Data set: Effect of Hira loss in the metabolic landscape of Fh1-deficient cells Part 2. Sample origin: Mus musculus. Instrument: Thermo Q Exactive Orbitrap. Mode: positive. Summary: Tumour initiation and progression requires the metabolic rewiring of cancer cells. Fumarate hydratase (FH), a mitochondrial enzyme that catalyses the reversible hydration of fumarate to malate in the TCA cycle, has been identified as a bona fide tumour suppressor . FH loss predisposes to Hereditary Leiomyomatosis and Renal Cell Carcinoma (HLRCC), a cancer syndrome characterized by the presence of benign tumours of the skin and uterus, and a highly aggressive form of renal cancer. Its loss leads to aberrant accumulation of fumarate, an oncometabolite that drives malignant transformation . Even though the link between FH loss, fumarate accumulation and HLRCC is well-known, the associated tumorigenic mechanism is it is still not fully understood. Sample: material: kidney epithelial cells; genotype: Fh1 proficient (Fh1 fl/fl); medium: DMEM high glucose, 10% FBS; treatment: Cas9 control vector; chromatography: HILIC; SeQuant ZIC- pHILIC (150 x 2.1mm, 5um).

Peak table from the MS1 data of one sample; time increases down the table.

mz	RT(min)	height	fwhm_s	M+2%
784.584	3.68	2.4e5	9	-
175.108	3.68	1.8e5	18	-
166.064	3.71	1.4e6	10	-
494.084	3.71	4.3e5	18	-
212.105	3.71	4.1e5	33	-
102.046	3.71	4.1e5	11	-
331.165	3.71	2.7e5	11	-
105.070	3.71	2.7e5	14	-
93.070	3.71	2.6e5	10	-
196.080	3.71	2.4e5	42	-
179.128	3.71	1.8e5	8	-
194.098	3.71	1.2e5	6	-
250.051	3.73	1.4e6	25	-
166.146	3.73	9.6e5	9	-
166.061	3.73	8.6e5	6	-
120.088	3.73	6.3e5	6	-
166.102	3.73	4.8e5	15	-
261.121	3.73	3.6e5	28	-
166.025	3.73	3.5e5	10	-
215.094	3.73	3.3e5	5	-
512.249	3.73	3.2e5	18	-
227.139	3.73	2.7e5	23	-
265.139	3.73	2.6e5	10	-
478.254	3.73	2.5e5	16	-
166.054	3.73	2.1e5	9	-
505.221	3.73	2.1e5	24	-
253.180	3.73	1.8e5	4	-
212.112	3.73	1.7e5	14	-
121.088	3.73	1.3e5	14	-
166.111	3.75	8.7e5	9	-
86.096	3.75	7.9e5	5	-
120.077	3.75	7.5e5	5	-
345.087	3.75	5.9e5	19	-
339.621	3.75	5.2e5	21	-
77.038	3.75	2.8e5	8	-
393.201	3.75	1.7e5	14	-
404.218	3.77	1.4e6	19	-
193.095	3.77	9.5e5	19	-
787.602	3.77	2.9e5	9	-
212.063	3.77	2.1e5	17	-
161.107	3.77	1.9e5	14	-
139.015	3.77	1.9e5	92	-
212.080	3.77	1.9e5	21	-
608.384	3.77	1.8e5	22	-
424.186	3.77	1.6e5	33	-
405.201	3.77	1.6e5	16	-
246.133	3.77	1.6e5	9	-
226.082	3.77	1.4e5	15	-
356.154	3.77	1.4e5	8	-
212.124	3.77	1.4e5	14	-
496.081	3.77	1.4e5	10	-
129.102	3.77	1.3e5	10	-
281.140	3.79	5.8e5	9	-
446.168	3.79	4.4e5	24	-
446.218	3.79	3.0e5	8	-
212.127	3.79	2.3e5	9	-
298.167	3.79	2.0e5	9	-
461.139	3.79	2.0e5	9	-
445.666	3.79	1.6e5	9	-
118.086	3.81	1.1e6	6	-
212.106	3.81	4.0e5	34	-
201.087	3.81	1.7e5	20	-
180.102	3.81	1.2e5	18	-
139.098	3.81	1.2e5	14	-
141.113	3.83	4.9e5	32	-
656.252	3.83	4.4e5	13	-
216.066	3.83	2.5e5	16	-
298.114	3.83	1.8e5	18	-
427.154	3.83	1.5e5	23	-
112.076	3.83	1.2e5	13	-
170.081	3.85	1.9e5	23	-
200.172	3.85	1.8e5	30	-
550.708	3.85	1.4e5	19	-
191.085	3.88	9.3e5	15	-
315.158	3.88	3.8e5	19	-
178.107	3.88	1.8e5	16	-
201.123	3.90	1.6e5	18	-
330.060	3.90	1.5e5	15	-
242.158	3.90	1.3e5	30	-
305.159	3.90	1.3e5	22	-
98.984	3.92	5.7e5	45	-
262.165	3.94	6.5e5	18	-
212.110	3.94	1.4e5	19	-
88.076	3.96	5.3e5	30	-
158.081	3.96	2.8e5	23	-
342.202	3.96	2.6e5	15	-
319.054	3.96	2.1e5	23	-
146.027	3.98	3.0e5	24	-
137.046	3.98	1.7e5	11	-
177.069	3.98	1.4e5	24	-
148.097	4.00	1.4e6	14	-
212.091	4.00	7.6e5	11	-
144.102	4.00	6.7e5	17	-
246.124	4.00	1.8e5	15	-
254.994	4.02	1.3e5	20	-
221.092	4.02	1.3e5	13	-
212.128	4.04	1.4e5	14	-
159.113	4.06	6.8e5	18	-
228.098	4.09	8.2e5	19	-
88.076	4.09	5.7e5	8	-
167.163	4.09	1.8e5	13	-
455.188	4.09	1.6e5	8	-
161.092	4.11	2.5e5	23	-
439.186	4.11	2.5e5	14	-
444.270	4.13	3.0e5	53	-
198.087	4.13	2.3e5	26	-
76.076	4.13	2.0e5	15	-
146.081	4.13	1.6e5	24	-
164.092	4.13	1.6e5	33	-
462.096	4.13	1.5e5	20	-
530.142	4.15	2.8e5	19	-
394.352	4.15	1.4e5	4	-
193.159	4.15	1.2e5	15	-
332.999	4.17	3.1e5	111	-
154.086	4.17	1.7e5	18	-
788.611	4.17	1.3e5	7	-
79.021	4.19	1.1e6	78	-
132.091	4.19	4.4e5	20	-
87.044	4.19	1.4e5	18	-
565.362	4.19	1.3e5	20	-
135.109	4.19	1.2e5	14	-
133.099	4.21	1.1e6	10	-
132.084	4.21	7.6e5	10	-
86.093	4.21	2.6e5	11	-
275.104	4.21	2.1e5	6	-
526.431	4.21	1.7e5	6	-
325.038	4.21	1.4e5	15	-
385.101	4.23	3.7e5	21	-
86.099	4.23	3.5e5	13	-
184.061	4.23	2.2e5	18	-
86.105	4.23	2.1e5	8	-
424.186	4.23	1.9e5	10	-
129.102	4.25	5.1e5	12	-
452.167	4.25	2.9e5	16	-
86.099	4.25	2.9e5	16	-
86.088	4.25	2.0e5	9	-
86.118	4.25	1.5e5	11	-
86.094	4.27	3.1e5	15	-
209.069	4.27	2.3e5	16	-
204.113	4.27	1.7e5	5	-
132.095	4.29	1.4e6	15	-
187.108	4.29	1.0e6	32	-
174.014	4.29	4.0e5	20	-
350.192	4.29	4.0e5	19	-
206.128	4.29	2.1e5	6	-
422.184	4.29	2.0e5	19	-
216.066	4.29	1.9e5	23	-
126.091	4.29	1.8e5	10	-
208.064	4.29	1.4e5	11	-
318.300	4.32	2.3e5	15	-
132.128	4.32	1.8e5	19	-
202.071	4.32	1.7e5	14	-
106.086	4.32	1.5e5	20	-
205.120	4.32	1.3e5	10	-
132.111	4.34	5.9e5	15	-
252.188	4.34	1.4e5	15	-
136.022	4.36	5.0e5	360	-
303.056	4.36	2.8e5	23	-
257.053	4.36	2.7e5	16	-
94.065	4.36	1.4e5	6	-
154.086	4.36	1.3e5	6	-
209.092	4.38	8.8e5	15	-
84.044	4.38	4.3e5	15	-
321.202	4.38	2.0e5	9	-
100.112	4.38	1.9e5	10	-
521.336	4.38	1.2e5	9	-
171.076	4.40	6.7e5	18	-
111.067	4.40	2.6e5	15	-
192.065	4.40	1.9e5	10	-
300.120	4.40	1.6e5	11	-
145.049	4.42	8.2e5	14	-
217.118	4.42	4.4e5	26	-
118.072	4.42	3.9e5	8	-
346.031	4.42	1.9e5	11	-
373.164	4.42	1.9e5	14	-
316.284	4.42	1.7e5	9	-
240.170	4.42	1.3e5	9	-
210.113	4.42	1.2e5	24	-
116.071	4.44	9.9e5	15	-
157.170	4.44	2.1e5	21	-
144.065	4.44	2.0e5	10	-
596.188	4.44	1.4e5	13	-
118.081	4.46	1.0e6	19	-
186.124	4.46	1.8e5	9	-
210.170	4.46	1.3e5	8	-
147.076	4.46	1.3e5	11	-
115.095	4.46	1.3e5	16	-
196.080	4.48	2.3e5	19	-
89.071	4.48	2.0e5	23	-
120.102	4.48	1.9e5	6	-
215.023	4.48	1.5e5	28	-
118.104	4.48	1.3e5	18	-
127.073	4.50	1.2e6	13	-
118.121	4.50	5.9e5	9	-
118.080	4.50	5.0e5	6	-
118.075	4.50	3.8e5	16	-
191.103	4.50	2.4e5	14	-
256.165	4.50	1.3e5	20	-
118.100	4.53	7.3e5	9	-
534.327	4.53	4.2e5	41	-
118.097	4.53	3.5e5	21	-
130.086	4.55	1.3e6	23	-
141.066	4.55	4.7e5	23	-
212.107	4.55	3.3e5	9	-
537.166	4.55	1.9e5	6	-
184.064	4.55	1.5e5	9	-
514.312	4.57	9.8e5	50	-
119.083	4.57	9.0e5	18	-
132.091	4.57	6.0e5	13	-
519.291	4.57	1.7e5	6	-
122.096	4.57	1.6e5	44	-
132.112	4.59	5.1e5	19	-
656.252	4.59	4.3e5	96	-
132.058	4.59	4.3e5	8	-
371.237	4.59	3.9e5	54	-
280.139	4.59	2.1e5	16	-
73.065	4.59	2.0e5	13	-
132.110	4.61	7.5e5	14	-
134.109	4.61	6.5e5	19	-
118.077	4.61	2.9e5	8	-
436.254	4.61	2.5e5	8	-
447.160	4.61	2.2e5	9	-
394.352	4.61	1.6e5	18	-
212.112	4.61	1.3e5	11	-
118.091	4.63	1.6e6	20	20
193.095	4.63	9.5e5	44	-
343.190	4.63	6.3e5	25	-
320.182	4.63	3.6e5	18	-
176.139	4.63	3.2e5	18	-
515.315	4.63	2.8e5	26	-
176.066	4.63	2.4e5	11	-
482.405	4.63	2.0e5	11	-
610.183	4.63	1.8e5	14	-
118.090	4.65	1.3e6	21	-
133.099	4.65	1.1e6	18	-
79.021	4.65	1.1e6	35	-
132.086	4.65	1.0e6	11	-
118.073	4.65	7.3e5	6	-
257.147	4.65	6.5e5	15	-
81.045	4.65	3.4e5	84	-
115.075	4.65	2.6e5	30	-
118.097	4.65	2.3e5	15	-
458.103	4.67	5.6e5	48	81
132.114	4.67	3.9e5	18	-
80.049	4.67	3.1e5	18	-
192.024	4.67	2.3e5	24	-
550.708	4.67	2.0e5	10	-
140.068	4.67	1.9e5	8	-
211.069	4.69	9.9e5	23	-
288.192	4.69	4.0e5	24	-
87.093	4.69	1.9e5	15	-
82.065	4.69	1.8e5	8	-
86.075	4.69	1.6e5	9	-
114.091	4.71	1.4e6	52	-
132.144	4.71	7.8e5	15	-
132.061	4.71	6.8e5	20	-
172.060	4.71	4.3e5	28	-
308.091	4.71	2.0e5	19	-
86.105	4.71	1.5e5	9	-
371.217	4.71	1.4e5	25	-
478.265	4.73	3.7e5	49	-
422.184	4.73	2.3e5	33	-
118.049	4.73	2.2e5	6	-
759.571	4.73	2.1e5	23	-
421.200	4.73	1.9e5	11	-
132.128	4.73	1.7e5	13	-
142.123	4.73	1.4e5	18	-
212.180	4.73	1.2e5	25	-
164.092	4.76	3.5e5	20	-
227.114	4.76	3.2e5	21	-
336.177	4.76	1.3e5	5	-
570.457	4.76	1.2e5	11	-
114.091	4.78	1.2e6	6	-
137.046	4.78	4.9e5	20	-
291.070	4.78	4.0e5	15	-
403.112	4.78	3.9e5	14	-
222.170	4.78	2.5e5	6	-
198.185	4.78	2.0e5	13	-
268.104	4.78	1.3e5	29	-
135.027	4.80	1.3e6	6	-
248.149	4.80	4.1e5	18	-
132.144	4.80	4.0e5	6	-
148.060	4.80	3.5e5	9	-
200.176	4.80	2.3e5	11	-
209.069	4.80	2.2e5	35	-
212.012	4.80	1.4e5	18	-
307.044	4.80	1.2e5	15	-
129.066	4.82	1.8e5	5	-
150.049	4.84	4.8e5	18	-
150.079	4.84	3.7e5	15	-
205.082	4.84	2.7e5	30	-
150.035	4.84	2.0e5	13	-
433.283	4.84	1.6e5	5	-
293.196	4.84	1.3e5	9	-
164.136	4.84	1.2e5	10	-
150.052	4.86	1.2e6	9	-
166.053	4.86	4.0e5	19	-
133.025	4.86	3.3e5	14	-
246.108	4.86	3.0e5	24	-
150.046	4.86	2.4e5	19	-
447.159	4.86	2.3e5	42	-
186.124	4.86	2.0e5	5	-
105.037	4.86	1.5e5	8	-
168.069	4.86	1.4e5	15	-
405.159	4.86	1.2e5	15	-
120.048	4.88	1.6e5	15	-
150.075	4.90	4.5e5	9	-
150.044	4.90	2.1e5	10	-
269.088	4.90	1.9e5	20	-
143.081	4.90	1.4e5	18	-
133.038	4.90	1.3e5	13	-
250.051	4.92	1.3e6	92	-
423.183	4.92	1.2e6	82	-
532.268	4.92	4.1e5	19	-
195.123	4.92	2.4e5	9	-
462.227	4.92	2.0e5	14	-
438.151	4.92	1.7e5	18	-
89.060	4.92	1.4e5	19	-
361.146	4.94	1.2e6	19	11
339.621	4.94	6.3e5	25	-
191.085	4.94	5.8e5	15	-
212.087	4.94	4.9e5	97	-
134.031	4.94	4.5e5	19	-
213.123	4.94	4.5e5	86	-
275.103	4.94	2.9e5	50	-
194.022	4.94	2.8e5	18	-
212.062	4.94	2.6e5	10	-
105.037	4.94	2.6e5	10	-
212.081	4.94	2.4e5	88	-
154.086	4.94	1.8e5	25	-
445.666	4.94	1.7e5	24	-
212.124	4.94	1.6e5	18	-
105.052	4.94	1.3e5	13	-
784.583	4.94	1.2e5	14	-
151.058	4.97	1.4e6	16	-
388.190	4.97	9.1e5	19	-
102.037	4.97	5.4e5	16	-
88.076	4.97	5.3e5	5	-
146.027	4.97	5.0e5	23	-
227.064	4.97	4.4e5	30	-
476.059	4.97	3.1e5	20	-
505.221	4.97	2.8e5	34	-
405.110	4.97	2.8e5	14	-
196.080	4.97	2.5e5	108	-
87.026	4.97	2.2e5	15	-
212.065	4.97	1.5e5	18	-
188.035	4.97	1.5e5	8	-
74.023	4.97	1.4e5	9	-
127.123	4.97	1.4e5	11	-
118.032	4.97	1.3e5	11	-
354.133	4.97	1.3e5	10	-
150.065	4.99	1.4e6	14	-
150.064	4.99	1.2e6	19	-
151.055	4.99	5.9e5	18	-
552.283	4.99	2.7e5	18	-
215.094	4.99	2.6e5	97	-
496.221	4.99	1.9e5	13	-
550.708	4.99	1.8e5	9	-
212.179	4.99	1.6e5	28	-
521.335	4.99	1.5e5	13	-
410.183	4.99	1.3e5	9	-
150.040	5.01	4.6e5	13	-
382.200	5.01	4.5e5	62	-
150.110	5.01	4.0e5	7	-
150.009	5.01	3.6e5	10	-
105.000	5.01	2.1e5	16	-
472.209	5.01	1.3e5	8	-
133.075	5.01	1.3e5	15	-
150.069	5.03	3.5e5	20	-
261.121	5.03	3.2e5	31	-
478.056	5.03	2.9e5	19	-
88.076	5.05	5.8e5	6	-
461.138	5.05	2.8e5	44	-
150.070	5.05	1.8e5	8	-
657.255	5.05	1.5e5	20	-
137.079	5.05	1.3e5	9	-
533.272	5.05	1.3e5	10	-
123.055	5.07	7.8e5	69	-
214.099	5.07	5.4e5	117	-
141.113	5.07	4.7e5	31	-
212.103	5.07	3.4e5	26	-
223.129	5.07	2.3e5	15	-
427.154	5.07	1.7e5	52	-
150.112	5.07	1.5e5	9	-
187.071	5.07	1.4e5	8	-
102.128	5.09	1.2e6	18	-
212.127	5.09	2.4e5	48	-
136.043	5.09	1.2e5	11	-
114.091	5.11	1.2e6	5	-
160.097	5.11	2.1e5	16	-
98.984	5.13	5.9e5	30	-
346.031	5.13	1.8e5	79	-
212.078	5.13	1.6e5	20	-
329.159	5.13	1.3e5	15	-
177.069	5.15	1.2e6	23	-
119.016	5.17	3.0e5	16	-
111.055	5.17	1.9e5	58	-
308.091	5.19	1.5e5	54	-
216.066	5.22	2.5e5	54	-
99.055	5.22	1.5e5	71	-
